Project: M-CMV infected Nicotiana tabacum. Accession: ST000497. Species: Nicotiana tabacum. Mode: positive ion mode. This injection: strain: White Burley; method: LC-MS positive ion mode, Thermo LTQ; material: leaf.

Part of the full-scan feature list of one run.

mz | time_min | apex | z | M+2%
676.2 | 0.83 | 1.7e4 | - | -
396.1 | 0.83 | 1.2e4 | 1 | -
324.5 | 0.83 | 1.1e4 | - | -
678.9 | 0.83 | 1.1e4 | - | -
522.2 | 0.83 | 1.0e4 | 1 | -
669.1 | 0.83 | 2.5e4 | 1 | -
123.1 | 0.83 | 1.6e4 | - | -
277.3 | 0.83 | 1.5e4 | - | -
258.1 | 0.83 | 9.7e3 | - | -
445.2 | 0.83 | 8.4e3 | - | -
154.0 | 0.84 | 3.2e4 | - | -
264.2 | 0.85 | 4.5e4 | 1 | -
244.3 | 0.85 | 2.8e4 | - | -
254.4 | 0.85 | 2.1e4 | - | -
306.2 | 0.85 | 1.0e4 | - | -
263.2 | 0.85 | 8.2e3 | - | -
138.0 | 0.86 | 1.8e4 | - | -
380.0 | 0.86 | 1.6e4 | - | -
182.0 | 0.86 | 3.9e4 | - | -
190.2 | 0.86 | 3.7e4 | - | -
278.5 | 0.86 | 3.1e4 | - | -
247.3 | 0.86 | 1.3e4 | - | -
162.1 | 0.87 | 3.2e4 | - | -
248.1 | 0.87 | 2.3e4 | - | -
684.2 | 0.87 | 2.1e4 | 1 | 10
177.1 | 0.87 | 1.3e4 | - | -
206.2 | 0.88 | 2.5e4 | - | -
249.1 | 0.88 | 1.9e4 | - | -
240.2 | 0.88 | 1.3e4 | - | -
293.1 | 0.88 | 1.2e4 | 1 | -
584.0 | 0.88 | 4.5e4 | 1 | -
157.1 | 0.88 | 3.2e4 | - | -
245.2 | 0.88 | 2.7e4 | - | -
203.2 | 0.88 | 2.4e4 | - | -
320.0 | 0.88 | 1.5e4 | - | -
236.2 | 0.88 | 1.4e4 | - | -
405.1 | 0.88 | 1.2e4 | - | -
178.1 | 0.88 | 8.6e3 | - | -
247.8 | 0.89 | 3.1e4 | - | -
436.8 | 0.89 | 2.6e4 | 1 | 10
246.3 | 0.89 | 2.3e4 | - | -
325.1 | 0.89 | 1.5e4 | - | -
340.2 | 0.90 | 4.7e4 | - | -
270.0 | 0.90 | 1.3e4 | - | -
327.1 | 0.90 | 9.9e3 | - | -
208.9 | 0.90 | 2.3e4 | - | -
307.2 | 0.90 | 9.5e3 | - | -
610.1 | 0.90 | 8.5e3 | - | -
413.8 | 0.91 | 2.1e4 | 1 | -
624.2 | 0.91 | 1.0e4 | 1 | -
522.1 | 0.92 | 1.4e4 | 1 | -
276.3 | 0.92 | 9.7e3 | - | -
303.2 | 0.93 | 1.9e4 | - | -
284.2 | 0.93 | 9.2e3 | - | -
341.3 | 0.94 | 2.9e4 | 1 | -
212.1 | 0.94 | 2.4e4 | - | -
278.4 | 0.94 | 2.0e4 | - | -
395.2 | 0.95 | 2.2e4 | - | -
252.0 | 0.95 | 9.6e3 | - | -
396.1 | 0.95 | 2.0e4 | 1 | 18
235.0 | 0.95 | 1.7e4 | - | -
191.0 | 0.95 | 1.1e4 | - | -
266.0 | 0.95 | 1.0e4 | - | -
400.2 | 0.96 | 1.7e4 | - | -
234.1 | 0.96 | 1.4e4 | - | -
299.4 | 0.96 | 9.9e3 | - | -
300.1 | 0.97 | 3.5e4 | 1 | 11
233.2 | 0.97 | 1.3e4 | - | -
208.1 | 0.97 | 1.9e4 | - | -
186.1 | 0.99 | 5.1e4 | - | -
86.0 | 0.99 | 1.8e4 | - | -
218.2 | 0.99 | 1.8e4 | - | -
391.2 | 0.99 | 1.7e4 | - | -
174.2 | 1.00 | 4.7e4 | - | -
217.2 | 1.00 | 3.0e4 | - | -
188.1 | 1.00 | 1.2e4 | - | -
346.1 | 1.00 | 1.8e4 | 1 | -
281.1 | 1.02 | 9.7e3 | - | -
189.2 | 1.03 | 1.4e4 | - | -
325.1 | 1.03 | 1.2e4 | - | -
341.9 | 1.03 | 1.1e4 | - | -
254.0 | 1.04 | 1.6e4 | - | -
253.1 | 1.04 | 1.1e4 | - | -
87.0 | 1.05 | 3.9e4 | - | -
584.0 | 1.05 | 1.6e4 | 1 | -
128.1 | 1.05 | 9.4e3 | - | -
238.2 | 1.06 | 2.6e4 | - | -
158.2 | 1.06 | 8.5e3 | - | -
427.0 | 1.06 | 3.0e4 | 1 | 9
338.2 | 1.07 | 3.3e4 | - | -
245.1 | 1.07 | 1.2e4 | - | -
515.4 | 1.08 | 2.9e4 | 1 | 12
243.0 | 1.08 | 1.6e4 | - | -
317.3 | 1.08 | 1.1e4 | - | -
447.9 | 1.08 | 3.3e4 | - | -
408.8 | 1.08 | 2.6e4 | 1 | -
518.2 | 1.08 | 1.9e4 | 1 | 13
736.2 | 1.08 | 8.8e3 | 1 | 13
130.1 | 1.09 | 3.0e4 | - | -
142.2 | 1.10 | 3.6e4 | - | -
